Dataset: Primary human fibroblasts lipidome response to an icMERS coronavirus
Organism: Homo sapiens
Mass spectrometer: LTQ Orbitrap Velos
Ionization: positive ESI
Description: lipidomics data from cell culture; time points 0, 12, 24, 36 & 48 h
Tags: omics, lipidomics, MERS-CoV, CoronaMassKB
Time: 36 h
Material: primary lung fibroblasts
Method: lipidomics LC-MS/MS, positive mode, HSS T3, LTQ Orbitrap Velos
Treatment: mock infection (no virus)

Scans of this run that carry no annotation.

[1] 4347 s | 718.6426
VS, above 70% of base peak at m/z 184.0737 340.3579.
M, 10-30% at m/z 577.5190.
W, below 10% at m/z 95.0853 97.1008 109.1005 123.1164 125.0003 279.0983 299.7843 425.0131 438.2299 500.9927.

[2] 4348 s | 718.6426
VS, above 70% of base peak at m/z 340.3581 370.3682.
S, 30-70% at m/z 369.4189 371.3635 577.5410.
M, 10-30% at m/z 183.9978 700.9308 701.7216.
W, below 10% at m/z 351.3014 658.6650 659.8971 660.7134 682.9832 699.9956.

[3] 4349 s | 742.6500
VS, above 70% of base peak at m/z 184.0742 611.6796.
S, 30-70% at m/z 601.5221 610.6776.
M, 10-30% at m/z 97.0890 109.1014 134.1483 203.9537 255.9925 277.3447 355.3667 516.5554 612.3199 660.0580.

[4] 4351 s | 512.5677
VS, above 70% of base peak at m/z 357.3926 358.3957.
M, 10-30% at m/z 356.3899.
W, below 10% at m/z 133.0857 338.3787 339.3819 340.3849 353.3993.

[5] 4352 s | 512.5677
VS, above 70% of base peak at m/z 358.4354.
W, below 10% at m/z 359.1946 494.4340 495.4748.

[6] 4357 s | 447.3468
VS, above 70% of base peak at m/z 141.0719 289.1479.
S, 30-70% at m/z 307.1958.
M, 10-30% at m/z 85.0375 99.0434.
W, below 10% at m/z 83.1076 148.9967 167.0222 287.1006 288.0056 429.5243 431.1584.

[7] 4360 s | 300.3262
VS, above 70% of base peak at m/z 282.3270.
M, 10-30% at m/z 283.2616.
W, below 10% at m/z 85.0844 112.0483 135.0770 160.1040 171.0708 204.2176 205.2474 218.8683 240.1851 254.2060 258.1605 268.1969.

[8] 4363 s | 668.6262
VS, above 70% of base peak at m/z 369.3861 371.3867.
S, 30-70% at m/z 650.8441.
M, 10-30% at m/z 610.5981 651.7667.
W, below 10% at m/z 283.2890 301.3545 311.2906 592.6178 623.6372 633.7015 647.0503 649.8448 660.4654.

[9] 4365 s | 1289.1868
VS, above 70% of base peak at m/z 543.1866 907.7686 1089.8091 1271.3334 1272.2756.
S, 30-70% at m/z 431.1867 487.1862 678.6637 680.6808 706.8345 725.4777 953.9752 1007.0697 1243.3304.

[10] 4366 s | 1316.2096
VS, above 70% of base peak at m/z 708.8922 1298.4766.
S, 30-70% at m/z 627.8368 681.0960 681.7780 707.9064 709.8618 970.1096 1101.0513 1244.1404 1256.3225 1297.4865 1299.2368.
M, 10-30% at m/z 1034.2142.

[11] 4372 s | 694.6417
VS, above 70% of base peak at m/z 370.3646.
S, 30-70% at m/z 369.3168 371.3474.
M, 10-30% at m/z 677.7090.
W, below 10% at m/z 327.3458 338.2170 590.7932 592.4974 636.6571 638.7794 647.6660 675.7764 676.7197 685.9866.

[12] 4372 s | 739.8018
VS, above 70% of base peak at m/z 608.6716.
M, 10-30% at m/z 132.1387 609.6749.
W, below 10% at m/z 296.3319 352.3950 590.6613.

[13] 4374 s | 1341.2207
VS, above 70% of base peak at m/z 1278.7101 1323.4435.
S, 30-70% at m/z 622.4110 732.9678 981.1379 1082.3080.
M, 10-30% at m/z 624.5763 734.7487 1041.0468 1095.6304 1177.8792 1193.5524 1300.0659 1313.7314.

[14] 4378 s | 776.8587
VS, above 70% of base peak at m/z 759.8905.
M, 10-30% at m/z 758.7953.
W, below 10% at m/z 155.1880 167.0779 181.1959 183.1635 184.0005 197.1298 239.2333 370.4143 385.3141 392.3340 652.7652 757.8473.

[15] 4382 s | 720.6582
VS, above 70% of base peak at m/z 370.3776.
S, 30-70% at m/z 183.9642 369.3422 371.3769 703.8244.
M, 10-30% at m/z 702.7377.
W, below 10% at m/z 351.3006 352.3370 353.3482 579.6638 590.6937 608.7906 662.7295 701.9309.

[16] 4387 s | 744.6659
VS, above 70% of base peak at m/z 184.0739.
M, 10-30% at m/z 603.5365.
W, below 10% at m/z 95.0858 97.1013 109.1005 121.1019 123.1176 262.8457 375.1424 376.1462 479.6635 516.2078 533.2853 582.5331.

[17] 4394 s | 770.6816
VS, above 70% of base peak at m/z 184.0738.
M, 10-30% at m/z 369.3518.
W, below 10% at m/z 97.1020 98.9786 106.1128 111.0804 245.0026 291.1451 334.7139 418.7825 565.8607 629.5490.

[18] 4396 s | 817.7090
VS, above 70% of base peak at m/z 183.9719.
S, 30-70% at m/z 799.7815.
M, 10-30% at m/z 185.0052.
W, below 10% at m/z 185.9632 759.8143 800.7623.

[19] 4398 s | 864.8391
VS, above 70% of base peak at m/z 184.0738.
W, below 10% at m/z 100.0680 103.0890 125.0000 160.8600 215.7643 311.7167 379.6717 413.9920 422.2903 470.7179 486.9455 499.3664 624.3367.

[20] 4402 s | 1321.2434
VS, above 70% of base peak at m/z 1303.4620.
S, 30-70% at m/z 694.8756 708.8218 711.0298 723.8389 1286.0802 1302.3619.
M, 10-30% at m/z 682.9244 1061.8080 1068.2332 1147.5659 1160.3925 1257.4882 1293.8788.

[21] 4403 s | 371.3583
VS, above 70% of base peak at m/z 244.2293.
S, 30-70% at m/z 190.1535 204.1600 216.1701 230.1850 234.2397 243.2288 245.2134 258.2433 259.2606 260.2625 274.2796 288.2926 289.2991.

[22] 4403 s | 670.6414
VS, above 70% of base peak at m/z 371.4452 652.7758.
S, 30-70% at m/z 369.3795 553.7148 653.5735.
M, 10-30% at m/z 215.0955 523.7417 552.6775 611.5343 661.7619.
W, below 10% at m/z 395.3924 397.4658 403.4163 555.7542.

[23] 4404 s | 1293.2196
VS, above 70% of base peak at m/z 1041.8984 1275.3237.
S, 30-70% at m/z 1039.6663 1081.8085 1233.2412 1276.2085.
M, 10-30% at m/z 637.2960 762.7986 1175.3015 1229.4253 1230.3118 1231.4615 1257.2589 1274.2997.

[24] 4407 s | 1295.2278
VS, above 70% of base peak at m/z 1042.8103 1277.4907.
S, 30-70% at m/z 1040.5656 1041.8907 1043.8772 1060.8726 1078.2910 1128.5394 1259.3898 1268.3201.
M, 10-30% at m/z 680.6096 692.8036 1121.2355 1214.3374.

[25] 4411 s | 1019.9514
VS, above 70% of base peak at m/z 369.3820 651.7283.
S, 30-70% at m/z 649.7747 731.7472 737.8740.
M, 10-30% at m/z 663.8297 689.7120 697.8403 703.8884 717.8395 723.8949 743.8315 960.8336 1002.1042.

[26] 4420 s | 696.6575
VS, above 70% of base peak at m/z 678.7015 679.5901.
S, 30-70% at m/z 371.4456.
M, 10-30% at m/z 327.2764 328.3208 329.3015 369.3844 442.4720 509.7242 578.9564 606.8737 638.6861 642.5032 680.4716.

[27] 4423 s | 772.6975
VS, above 70% of base peak at m/z 184.0737.
W, below 10% at m/z 95.0855 97.1007 109.1012 111.1171 123.1171 124.9998 137.1328 141.1274 165.1649 236.1277 369.3517 370.7527 754.7421.

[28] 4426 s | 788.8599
VS, above 70% of base peak at m/z 184.0018.
M, 10-30% at m/z 770.8143 771.8801.
W, below 10% at m/z 185.0913 186.1236 524.5873 552.7260 647.4370 711.8765 729.8098 730.6779 745.7828 753.8823.

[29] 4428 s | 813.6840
VS, above 70% of base peak at m/z 183.9740.
S, 30-70% at m/z 795.8347.
W, below 10% at m/z 519.6289 547.6655 561.6477 575.7001 589.8531 645.7636 715.8204 743.9625 753.7617 757.8962 794.8760 796.8115.

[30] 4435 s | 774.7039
VS, above 70% of base peak at m/z 183.9970.
S, 30-70% at m/z 370.4017.
M, 10-30% at m/z 369.3784 371.3524 757.0146 757.9239.
W, below 10% at m/z 184.9695 385.3835 390.3667 633.6869 689.3622 715.7634 731.4036 756.2479.

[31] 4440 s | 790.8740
VS, above 70% of base peak at m/z 184.0737.
S, 30-70% at m/z 790.8750.
M, 10-30% at m/z 185.0773.
W, below 10% at m/z 111.1168 124.9998 186.0780 300.3267 356.3917 534.6024 649.5219 772.8612.

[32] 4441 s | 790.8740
VS, above 70% of base peak at m/z 773.8624.
S, 30-70% at m/z 184.0257 772.8243.
M, 10-30% at m/z 534.6895 552.6397 592.6929 605.6212 649.6531.
W, below 10% at m/z 185.0453 519.5661 666.6417 747.6006 755.8554 758.8732.

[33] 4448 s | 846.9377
VS, above 70% of base peak at m/z 846.9391.
W, below 10% at m/z 534.5997 535.6025 576.6472 590.6621 591.6657 594.6576 828.9304 829.9325.

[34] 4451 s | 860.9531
VS, above 70% of base peak at m/z 844.0132.
M, 10-30% at m/z 843.2706.
W, below 10% at m/z 197.2276 211.2582 281.2581 370.4288 552.7333 719.9019 767.8905 800.4445 801.7859 825.9552 842.4785 852.2211.

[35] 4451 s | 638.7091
VS, above 70% of base peak at m/z 638.7104.
S, 30-70% at m/z 324.3640 325.3670 352.3955 353.3987 619.6967.
M, 10-30% at m/z 620.7003.
W, below 10% at m/z 326.3706 328.3586 329.3619 354.4018 356.3900 357.3932 381.4303.

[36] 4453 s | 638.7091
VS, above 70% of base peak at m/z 619.8615.
S, 30-70% at m/z 620.8545.

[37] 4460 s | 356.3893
VS, above 70% of base peak at m/z 338.4104.
S, 30-70% at m/z 339.3914 356.3937.
W, below 10% at m/z 193.1313 283.2016 285.2406 293.2675 296.1497 300.3229 311.1964 312.2397 315.0635 321.3585 347.7627.

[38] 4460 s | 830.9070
VS, above 70% of base peak at m/z 184.0738.
W, below 10% at m/z 98.9840 125.0000 185.0773 284.2938 544.6826 590.5907.

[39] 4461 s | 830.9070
VS, above 70% of base peak at m/z 183.9596 812.9265.
S, 30-70% at m/z 689.8233 814.0251.
M, 10-30% at m/z 463.4147 771.7374.
W, below 10% at m/z 185.0665 284.3030 547.3875 575.0699 592.6918 772.7657 796.1033.

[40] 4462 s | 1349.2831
VS, above 70% of base peak at m/z 1332.2234.
S, 30-70% at m/z 600.4408 1208.6970 1290.7219.
M, 10-30% at m/z 722.9030 723.7101 738.7321 791.6088 1012.1109 1048.0342 1306.4127 1314.5155 1332.8988 1335.9778.

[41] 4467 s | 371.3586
VS, above 70% of base peak at m/z 245.2982 259.2742.
S, 30-70% at m/z 136.0935 147.0513 161.0534 162.1853 190.2177 204.1772 205.1483 235.2848 244.2194 288.2910 353.4092 355.1748.

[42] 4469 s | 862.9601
VS, above 70% of base peak at m/z 862.9678.
S, 30-70% at m/z 184.0736.
M, 10-30% at m/z 495.2351.
W, below 10% at m/z 150.1244 288.8604 327.8851 337.6505 442.1645 449.4634 451.7934 482.6633 781.1738 835.8860.

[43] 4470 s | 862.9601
VS, above 70% of base peak at m/z 845.9571.
S, 30-70% at m/z 804.7349 845.0087.
M, 10-30% at m/z 563.5476 844.2109.
W, below 10% at m/z 495.3792 575.6016 577.5693 591.5836 606.8787 624.8005 680.7297 803.7330 816.8567.

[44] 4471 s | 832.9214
VS, above 70% of base peak at m/z 184.0737.
S, 30-70% at m/z 832.9299.
W, below 10% at m/z 185.0781 186.0796 203.8924 217.1042 390.1857 393.9413 464.3564 528.8793 556.8618 563.0132 670.7720 796.8745.

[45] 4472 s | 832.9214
VS, above 70% of base peak at m/z 814.9100 815.9700.
M, 10-30% at m/z 184.1442 463.5090 464.4589 561.6816 691.9269 773.8056 798.2665 824.1118.
W, below 10% at m/z 355.2427 547.3844 576.7089 773.1188.

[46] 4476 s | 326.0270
VS, above 70% of base peak at m/z 224.9795 266.9901.
S, 30-70% at m/z 266.0063.
M, 10-30% at m/z 223.9789.
W, below 10% at m/z 207.9749 222.9944 233.0372 248.9742 284.0153.

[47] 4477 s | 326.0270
VS, above 70% of base peak at m/z 308.2322.
S, 30-70% at m/z 266.1667 267.1269.
M, 10-30% at m/z 280.3274 290.2794 307.3005 309.3260.
W, below 10% at m/z 132.0525 241.2677 263.1659 268.1734 281.3210 284.1976 291.1906.

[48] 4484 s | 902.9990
VS, above 70% of base peak at m/z 886.1257.
S, 30-70% at m/z 885.3692.
M, 10-30% at m/z 603.7088.
W, below 10% at m/z 279.3358 577.7986 594.9048 689.8613 843.1696 844.0824 844.8810 866.9631 868.0059 884.4570 886.7869.

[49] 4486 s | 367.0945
VS, above 70% of base peak at m/z 95.0855 159.1173 314.1523 349.2516.
S, 30-70% at m/z 121.1033 140.0770 140.8670 152.1662 208.9610 257.0381.

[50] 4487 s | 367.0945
VS, above 70% of base peak at m/z 309.0812.
S, 30-70% at m/z 340.1766 349.3483.
W, below 10% at m/z 165.1373 173.1738 193.2313 211.1816 247.1248 307.2636 311.3862 321.1073 325.3706 348.3469 350.4142.

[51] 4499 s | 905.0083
VS, above 70% of base peak at m/z 887.8600.
M, 10-30% at m/z 886.4683.
W, below 10% at m/z 197.1346 198.1856 558.7438 577.7873 579.6685 603.7526 605.6661 622.8486 666.7941 845.2860 869.7764 888.7461.

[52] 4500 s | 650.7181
VS, above 70% of base peak at m/z 328.3933.
S, 30-70% at m/z 356.4247.
M, 10-30% at m/z 632.8138.
W, below 10% at m/z 366.4236 412.4704 492.7030 496.7006 562.7705 590.7736 633.8062.

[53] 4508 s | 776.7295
VS, above 70% of base peak at m/z 184.0738.
M, 10-30% at m/z 185.0773 385.2733.
W, below 10% at m/z 125.0000 186.0785 198.0204 239.7771 300.3281 369.3546 387.2859 392.2906 520.5864 652.5995 747.2975.

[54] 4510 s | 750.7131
VS, above 70% of base peak at m/z 184.0737.
M, 10-30% at m/z 185.0770 186.0777.
W, below 10% at m/z 124.9998 175.1535 286.3106 351.0536 365.9008 398.0354 519.6962 539.4990.

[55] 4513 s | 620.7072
VS, above 70% of base peak at m/z 620.7076.
M, 10-30% at m/z 619.6954.
W, below 10% at m/z 620.8822 620.9301 620.9718.

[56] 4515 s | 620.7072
VS, above 70% of base peak at m/z 620.8713.
M, 10-30% at m/z 619.9076.

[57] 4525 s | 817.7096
VS, above 70% of base peak at m/z 184.0073.
S, 30-70% at m/z 799.7926.
M, 10-30% at m/z 184.9874.
W, below 10% at m/z 186.0433 757.6892 758.5815 759.7663.

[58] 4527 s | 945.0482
VS, above 70% of base peak at m/z 928.0291.
S, 30-70% at m/z 926.9846.
W, below 10% at m/z 197.2263 267.1760 636.8414 811.6908 838.8488 859.6403 860.7432 881.7645 885.3235 910.1169 926.1011 928.7091.

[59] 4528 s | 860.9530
VS, above 70% of base peak at m/z 844.0060.
M, 10-30% at m/z 492.5002 843.3427.
W, below 10% at m/z 563.6078 575.7157 675.5894 719.8696 800.7895 801.7914 802.7753 833.0811 842.3656 844.7690 852.2542.

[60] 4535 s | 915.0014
VS, above 70% of base peak at m/z 897.9674.
S, 30-70% at m/z 896.8721.
M, 10-30% at m/z 855.7404 880.1849.
W, below 10% at m/z 436.5053 615.6907 782.6717 841.2618 856.6324 870.9844 874.2781 878.9507 887.1854 900.2437.

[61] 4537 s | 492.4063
VS, above 70% of base peak at m/z 447.4960 474.4579.
M, 10-30% at m/z 432.4998 433.1590 434.4886 475.4706 483.7003.
W, below 10% at m/z 325.3520 404.3073 436.6578 446.5088 456.3231 457.3695 458.3617.

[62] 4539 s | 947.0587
VS, above 70% of base peak at m/z 930.0367.
S, 30-70% at m/z 928.9541.
W, below 10% at m/z 223.1439 239.0540 637.9071 675.7988 825.9070 855.0373 861.9010 883.9917 886.5305 887.5460 903.9974 930.7794.

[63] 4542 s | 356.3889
VS, above 70% of base peak at m/z 338.3927.
S, 30-70% at m/z 339.4135.
W, below 10% at m/z 183.1878 197.1146 237.8646 284.3334 296.2646 299.8215 310.3466 313.1350 315.1967 321.2323 324.9108 348.2876.

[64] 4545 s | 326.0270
VS, above 70% of base peak at m/z 266.0805 308.3083.
S, 30-70% at m/z 267.1460 307.2801.
M, 10-30% at m/z 198.1339 284.2472 291.1510 309.3530.
W, below 10% at m/z 123.1006 168.1844 183.9377 221.1674 249.1613 269.2759.

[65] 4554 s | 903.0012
VS, above 70% of base peak at m/z 886.0931.
S, 30-70% at m/z 590.7541 885.1271.
M, 10-30% at m/z 591.7314 603.6153 646.8585.
W, below 10% at m/z 647.8542 843.8677.

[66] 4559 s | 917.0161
VS, above 70% of base peak at m/z 898.8724 899.9219.
S, 30-70% at m/z 917.0209.
M, 10-30% at m/z 608.7332 832.8165 857.6592 858.7297 881.8120.
W, below 10% at m/z 267.2563 633.9767 733.8700 764.7454 840.7477 851.6853.

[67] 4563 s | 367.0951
VS, above 70% of base peak at m/z 95.0860 224.9793.
S, 30-70% at m/z 262.0039 349.2220 349.2458.

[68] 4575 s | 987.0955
VS, above 70% of base peak at m/z 987.1008.
S, 30-70% at m/z 968.9155 969.6727 970.3345.
M, 10-30% at m/z 520.8297 543.7217 978.6367.
W, below 10% at m/z 503.4947 813.9285 817.1108 839.0234 868.9180 901.9180 942.0148.

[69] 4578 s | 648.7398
VS, above 70% of base peak at m/z 648.7380.
S, 30-70% at m/z 647.7267.
W, below 10% at m/z 648.3690 648.4226 648.5164 648.9220 648.9694 649.0209.

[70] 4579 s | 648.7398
VS, above 70% of base peak at m/z 648.8714.
S, 30-70% at m/z 647.9420.

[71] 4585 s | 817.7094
VS, above 70% of base peak at m/z 183.9656.
M, 10-30% at m/z 184.9701 799.7560.
W, below 10% at m/z 185.9836 339.4090 632.7775 686.8073 757.2335.

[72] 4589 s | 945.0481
VS, above 70% of base peak at m/z 928.1125.
S, 30-70% at m/z 926.9658.
M, 10-30% at m/z 886.7744.
W, below 10% at m/z 632.6979 643.5868 762.3633 786.3915 838.8325 881.8712 883.9477 884.7665 885.6498 909.1207 935.7668.

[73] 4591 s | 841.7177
VS, above 70% of base peak at m/z 184.0112.
S, 30-70% at m/z 823.9591.
W, below 10% at m/z 546.7730 569.6155 656.6915 657.9802 756.7892 757.8142 764.6944 781.8547 783.0309 794.7071 824.8730 832.3484.

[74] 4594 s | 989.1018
VS, above 70% of base peak at m/z 928.8526 972.1633.
S, 30-70% at m/z 605.6652 929.7099 970.3932 971.2728.
M, 10-30% at m/z 492.5774 581.6859 642.7784 786.0170 786.7562 818.7654 847.6928 854.1004.

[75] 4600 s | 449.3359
VS, above 70% of base peak at m/z 431.5056.
S, 30-70% at m/z 141.1317 290.3527 291.2385.
M, 10-30% at m/z 142.1151 289.2745 308.2632 309.3470 389.3040 391.2960 432.4341.
W, below 10% at m/z 347.3018 403.4828 433.3301.

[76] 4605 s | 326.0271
VS, above 70% of base peak at m/z 266.1218 308.2661.
S, 30-70% at m/z 267.1146 309.1765.
M, 10-30% at m/z 284.3188.
W, below 10% at m/z 112.0303 175.1075 248.2066 261.2274 265.2184 268.2234 283.1703 290.3576 292.1031.

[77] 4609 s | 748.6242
VS, above 70% of base peak at m/z 184.0316 300.3440.
M, 10-30% at m/z 364.3234.
W, below 10% at m/z 184.8987 328.3726 385.0684 492.6517 578.8218 594.8358 607.6355 660.9738 705.4857 730.9368 731.7755.

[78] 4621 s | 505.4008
VS, above 70% of base peak at m/z 445.3475 488.4474 497.2900.
S, 30-70% at m/z 391.3441 420.7195 431.4607 439.8208 447.2952 460.3833.
M, 10-30% at m/z 259.2782 298.2600 415.2827 418.2083 443.4720.

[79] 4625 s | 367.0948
VS, above 70% of base peak at m/z 309.0841.
S, 30-70% at m/z 340.1758 349.3198.
M, 10-30% at m/z 307.2532 350.3672.
W, below 10% at m/z 175.1786 235.1960 249.2533 255.2427 279.3081 285.1243 290.3074 308.2433 321.2706.

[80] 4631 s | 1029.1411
VS, above 70% of base peak at m/z 1012.1974.
S, 30-70% at m/z 1011.2312.
M, 10-30% at m/z 491.2845 931.0312 943.8578 1019.6121.
W, below 10% at m/z 323.2766 390.4027 442.4493 845.3839 869.8676 885.0161 947.0157 993.9359.

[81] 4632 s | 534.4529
VS, above 70% of base peak at m/z 516.3443 517.4386.
S, 30-70% at m/z 474.3514 475.4772 498.4424.
M, 10-30% at m/z 138.8282 264.2941 296.3220 440.2237 446.3928 449.3089 476.3083 488.5560 499.3454.

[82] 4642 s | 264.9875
VS, above 70% of base peak at m/z 222.9774 223.9787.
S, 30-70% at m/z 224.9793 264.9875.
M, 10-30% at m/z 221.9933.
W, below 10% at m/z 109.1020 132.1387 133.1419 206.9756 207.0045 207.9771 241.9872 247.9720 248.9741.

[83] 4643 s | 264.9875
VS, above 70% of base peak at m/z 132.0663 133.0834 247.2879.
M, 10-30% at m/z 122.9669 134.1467 207.0952 219.1569 248.1440.
W, below 10% at m/z 163.1797 165.2057 167.1198 169.1348 205.1223 230.2657.

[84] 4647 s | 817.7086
VS, above 70% of base peak at m/z 183.9881.
M, 10-30% at m/z 184.9930 799.7924.
W, below 10% at m/z 185.9745 757.7928 758.7040 759.5076 800.8250.

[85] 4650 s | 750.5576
VS, above 70% of base peak at m/z 390.3801.
S, 30-70% at m/z 184.0195 364.3456 387.2518 626.7266 732.6609.
M, 10-30% at m/z 185.0492 392.3710 479.4911 609.6658 690.2864 690.8982 691.9476 707.6123.

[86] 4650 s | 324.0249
VS, above 70% of base peak at m/z 264.9879.
S, 30-70% at m/z 222.9773 264.0037.
W, below 10% at m/z 282.9972.

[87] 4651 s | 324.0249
VS, above 70% of base peak at m/z 264.0605 306.3561.
S, 30-70% at m/z 265.0696 305.3070.
M, 10-30% at m/z 180.0918 212.8504 214.1710 263.1197 266.2152 277.3389 278.3173 281.2243 282.2288 307.2249.

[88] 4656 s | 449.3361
VS, above 70% of base peak at m/z 431.5171.
S, 30-70% at m/z 141.1430 290.1811.
M, 10-30% at m/z 142.1527 289.2984 291.2009 308.3061 389.2700 391.3093 432.2869.
W, below 10% at m/z 143.1611 353.3889 369.3298 390.1564.

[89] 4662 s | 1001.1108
VS, above 70% of base peak at m/z 838.8843 982.9553.
S, 30-70% at m/z 984.1721.
M, 10-30% at m/z 324.3767 551.4980 686.3409 703.6873 784.8387 837.8589 839.6796 868.9269 887.0381 916.5904 942.9053.

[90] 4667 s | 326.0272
VS, above 70% of base peak at m/z 266.0980.
S, 30-70% at m/z 267.1499 308.3586.
M, 10-30% at m/z 284.2862.
W, below 10% at m/z 123.1298 126.0355 151.1217 181.0955 182.1260 251.2485 264.8544 268.1843 273.3304 309.3169.

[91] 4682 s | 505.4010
VS, above 70% of base peak at m/z 487.5055.
S, 30-70% at m/z 447.4091.
M, 10-30% at m/z 445.4627 488.4532 496.9261.
W, below 10% at m/z 283.2915 379.3918 446.3288 448.3588 459.4007 463.4476 489.3646 495.8878 497.5287.
